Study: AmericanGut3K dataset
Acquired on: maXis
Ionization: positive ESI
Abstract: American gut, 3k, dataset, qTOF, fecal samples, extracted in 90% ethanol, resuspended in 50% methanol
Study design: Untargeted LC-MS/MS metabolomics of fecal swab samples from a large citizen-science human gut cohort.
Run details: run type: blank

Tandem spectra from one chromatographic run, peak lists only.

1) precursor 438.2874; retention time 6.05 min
M/Z: 99.0814 117.0966 133.0741 145.0184 156.0795 199.1661 305.1069 339.3140 383.2684 389.2421 392.9631
I(rel): 726 386 613 431 454 726 568 999 749 840 568

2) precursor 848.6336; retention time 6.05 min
M/Z: 111.0268 117.0913 121.9617 136.9237 175.1348 176.1106 233.1809 282.2816 290.2085 349.2471 357.2032 369.2817 411.0459 421.2126 436.7577 446.4092 455.0369 483.3380 524.3990 526.5934 545.3358 606.9892 610.9688 717.2332 756.5561 803.9667 845.9522 848.6385
I(rel): 185 375 98 168 478 168 109 130 136 92 179 125 163 98 179 103 98 125 163 147 87 130 190 103 98 125 98 999

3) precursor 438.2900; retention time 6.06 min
M/Z: 118.0971 217.0789 284.0685 289.1273 313.1634 337.0189 365.0940 370.0174 374.9738 380.2195 393.8069 438.2845
I(rel): 80 50 58 61 66 50 61 42 66 53 42 999

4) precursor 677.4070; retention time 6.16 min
M/Z: 88.0458 115.9664 120.0824 183.0615 245.1527 299.1467 337.0093 366.1332 413.0671 413.9694 466.3672 477.0920 492.8907 515.3453 533.3159 537.5592 551.6198 602.3195 631.4111 632.3625 637.5623 674.2858 674.4660 674.9194 675.2768 677.4019
I(rel): 87 121 81 50 84 93 65 84 56 78 71 50 65 87 78 84 74 53 164 78 59 53 155 65 62 999

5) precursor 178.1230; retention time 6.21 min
M/Z: 115.0550 119.0490 128.9197 178.1243
I(rel): 44 139 62 999

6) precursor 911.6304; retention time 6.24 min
M/Z: 146.0987 164.9315 176.1385 241.1337 267.0193 302.8757 372.9761 464.2940 560.9709 570.7463 636.2991 646.3675 722.9553 737.7620 832.9562 833.7935 870.0130 874.1011 881.5699 907.6889 908.6482 911.6332
I(rel): 51 61 51 44 54 56 37 40 42 40 49 54 91 56 51 63 63 47 40 61 44 999

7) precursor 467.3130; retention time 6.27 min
M/Z: 117.0938 135.0042 155.0627 175.1356 177.1086 186.1219 194.1065 255.1583 389.2426 401.2163 409.0453 416.7083 450.3187 457.1759 460.8796 464.9385 467.3103
I(rel): 117 82 70 64 79 82 88 64 67 79 50 120 58 64 79 67 999

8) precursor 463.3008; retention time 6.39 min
M/Z: 181.9533 203.0651 225.0914 266.2187 289.1483 358.0131 363.1544 367.0086 387.2354 416.7856 420.1548 420.1967 424.1359 461.1659 463.3045
I(rel): 80 59 89 115 56 71 50 83 62 56 77 65 77 68 999

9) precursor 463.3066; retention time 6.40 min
M/Z: 156.0726 197.1539 234.9421 249.0349 259.0703 291.8520 313.1938 316.8863 423.0206 443.7610 463.3033
I(rel): 80 87 67 80 67 55 80 58 112 55 999

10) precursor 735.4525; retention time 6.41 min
M/Z: 87.0463 205.1284 227.2009 352.8212 437.1938 438.1944 481.2929 533.2732 546.3326 573.3632 604.2327 618.1378 631.3966 647.3980 670.8093 677.4102 689.4791 690.4207 690.9267 693.4576 721.2890 732.9529 735.4467
I(rel): 64 70 111 62 105 67 94 73 64 53 64 59 114 53 50 64 62 47 50 67 82 73 999

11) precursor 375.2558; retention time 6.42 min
M/Z: 83.0833 152.0932 164.9397 179.1463 249.1079 284.7904 297.1050 302.9578 320.8356 327.8255 329.8157 337.0272 375.2514
I(rel): 97 91 91 81 65 97 81 55 68 68 107 87 999

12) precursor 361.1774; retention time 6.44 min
M/Z: 133.0406 202.0781 226.1725 253.7875 256.2327 339.0599 341.2393 359.2565 361.1772
I(rel): 90 42 65 102 42 47 50 50 999

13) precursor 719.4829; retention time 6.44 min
M/Z: 167.9170 177.1122 187.9244 198.9162 236.1008 244.9463 260.9206 346.1844 360.1201 392.0267 446.1823 457.3361 550.5473 595.3568 603.3086 644.0161 675.0336 699.8577 701.5247 703.0353 712.3283 719.4882
I(rel): 49 118 46 60 46 46 72 51 60 37 63 42 39 84 39 39 63 39 58 44 70 999

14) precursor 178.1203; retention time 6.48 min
M/Z: 119.0523 148.1496 178.1232
I(rel): 241 54 999

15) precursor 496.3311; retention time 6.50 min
M/Z: 102.8643 117.0890 118.0947 123.0842 133.0810 149.1318 157.1213 175.1267 243.2868 297.1451 363.8318 367.2245 389.2787 395.2328 402.7787 413.2098 435.2623 438.2346 441.2251 457.3362 478.3094 486.3294 489.0472 490.4828 491.7018 492.0740 496.3327
I(rel): 28 31 39 49 42 28 49 46 54 51 29 25 37 49 37 25 71 25 35 32 31 29 77 69 46 51 999

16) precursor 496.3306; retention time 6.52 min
M/Z: 87.0424 89.0616 133.1026 175.1319 207.0100 209.1529 224.1713 242.2828 302.7188 372.0859 375.1065 379.0907 421.2168 435.2879 442.2236 445.2272 447.1555 496.3365
I(rel): 87 139 90 77 64 81 97 71 97 71 52 52 84 97 90 81 68 999

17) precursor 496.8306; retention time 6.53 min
M/Z: 90.8924 117.0916 183.2081 186.0525 213.2283 215.1432 216.1503 245.1772 263.2417 271.1364 293.2116 415.2268 420.2316 437.2122 441.2113 493.0088 495.2422 496.8347
I(rel): 97 92 97 134 129 166 152 189 101 175 120 78 87 92 124 87 189 999

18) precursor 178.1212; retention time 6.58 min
M/Z: 91.0562 119.0292 119.0488 178.1239
I(rel): 73 55 116 999

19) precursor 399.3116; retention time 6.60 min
M/Z: 133.9717 183.2026 191.0600 233.1952 257.0428 339.2057 347.0000 356.9942 367.0075 367.1869 379.3271 380.3172 381.3209 397.2556 397.3154
I(rel): 717 461 589 717 564 410 641 872 820 589 666 641 769 487 999

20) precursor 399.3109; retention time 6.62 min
M/Z: 107.0509 133.9689 163.1420 180.9721 254.9321 257.0999 285.2454 292.1892 338.3500 348.0042 369.0008 376.2061 397.3847 399.3110
I(rel): 47 132 60 70 67 62 65 49 104 62 60 65 52 999

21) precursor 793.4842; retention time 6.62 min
M/Z: 117.0929 132.8896 159.1219 198.9700 225.0987 226.1124 364.8288 414.2950 422.3044 488.2627 531.3392 560.8990 601.3844 633.3738 635.4114 647.4206 677.0748 690.4297 701.3845 708.9073 732.4979 747.4573 770.0823 789.5596 790.5669 791.2557 791.4178 793.4879
I(rel): 60 58 77 60 63 60 44 60 53 63 90 68 51 60 58 46 56 51 39 44 65 41 53 68 80 41 85 999

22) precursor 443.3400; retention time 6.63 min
M/Z: 157.1039 263.1922 297.8622 381.2614 409.0957 441.3218 443.3371
I(rel): 81 63 81 63 96 51 999

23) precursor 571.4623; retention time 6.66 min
M/Z: 89.0622 133.0894 177.1163 183.2042 255.9301 267.9507 271.2609 284.8570 309.1885 323.1762 327.1905 364.1670 365.1875 371.2233 410.7189 429.9572 490.8307 508.9568 525.2444 526.7695 553.4393
I(rel): 333 746 546 213 320 440 599 240 253 226 413 360 306 759 466 413 413 306 293 226 999

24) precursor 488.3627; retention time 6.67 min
M/Z: 163.1456 333.8218 364.8974 374.8534 419.2414 475.3191 485.3435 486.3437 488.3622
I(rel): 64 95 139 135 84 171 88 88 999

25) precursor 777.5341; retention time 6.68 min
M/Z: 117.0901 133.0824 145.0974 159.1040 184.0769 187.8809 247.2397 283.0486 301.0141 307.1648 362.2041 401.7635 490.2758 530.1735 559.3470 563.3724 569.0135 570.3143 603.5344 606.3539 628.5093 633.1637 716.8647 719.0242 734.7664 757.2147 775.3766 777.5249
I(rel): 54 69 105 66 188 54 63 108 105 60 72 48 54 69 51 60 51 66 60 63 150 66 75 60 99 51 57 999

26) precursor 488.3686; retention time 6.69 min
M/Z: 99.0789 100.0375 136.0570 179.0252 251.0528 261.2198 301.1626 307.1942 323.2567 341.2759 419.2323 427.2242 474.9032 479.5757 485.7310 486.3588 488.3658
I(rel): 118 127 142 147 171 122 132 93 118 88 78 108 147 88 132 142 999

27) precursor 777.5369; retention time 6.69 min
M/Z: 133.0930 175.0918 177.1124 194.1102 227.0181 229.1225 271.1534 273.2623 339.7156 346.2204 366.9196 372.1078 416.9642 437.1975 461.0783 462.0633 492.9533 663.4418 710.4888 736.4822 741.0141 742.4670 752.0026 757.9721 758.8706 774.6017 775.5815 777.5348
I(rel): 60 74 40 44 54 40 33 38 60 33 44 40 44 54 62 36 49 60 29 138 45 44 44 49 53 40 33 999

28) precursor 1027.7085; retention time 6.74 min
M/Z: 249.1372 266.2966 292.2232 342.9091 407.2950 411.2050 449.9877 789.0935 796.9218 851.9703 877.5156 937.3950 1009.9877 1013.2832 1014.3502 1016.0047 1023.7599 1024.7548 1027.7180
I(rel): 67 64 58 44 41 67 60 37 37 53 37 60 37 41 39 41 92 46 999

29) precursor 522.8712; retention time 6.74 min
M/Z: 85.0996 113.1347 117.0889 127.0141 133.0849 164.9302 175.1352 184.8766 215.1406 233.1743 314.9804 315.2797 327.2003 360.7912 439.8438 451.8058 463.2519 465.2364 465.3331 478.8112 487.3275 491.3713 509.4091 510.4088 520.2112 521.3366
I(rel): 493 278 240 341 228 354 999 240 329 202 202 215 291 430 303 379 266 291 329 506 215 202 784 240 253 354

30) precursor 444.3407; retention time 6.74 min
M/Z: 217.1400 260.1037 272.8778 296.0174 313.1370 326.0938 341.1653 359.0339 360.9775 385.2567 391.9957 407.3134 424.9758 429.0384
I(rel): 377 414 339 452 433 433 339 358 565 622 999 396 320 358
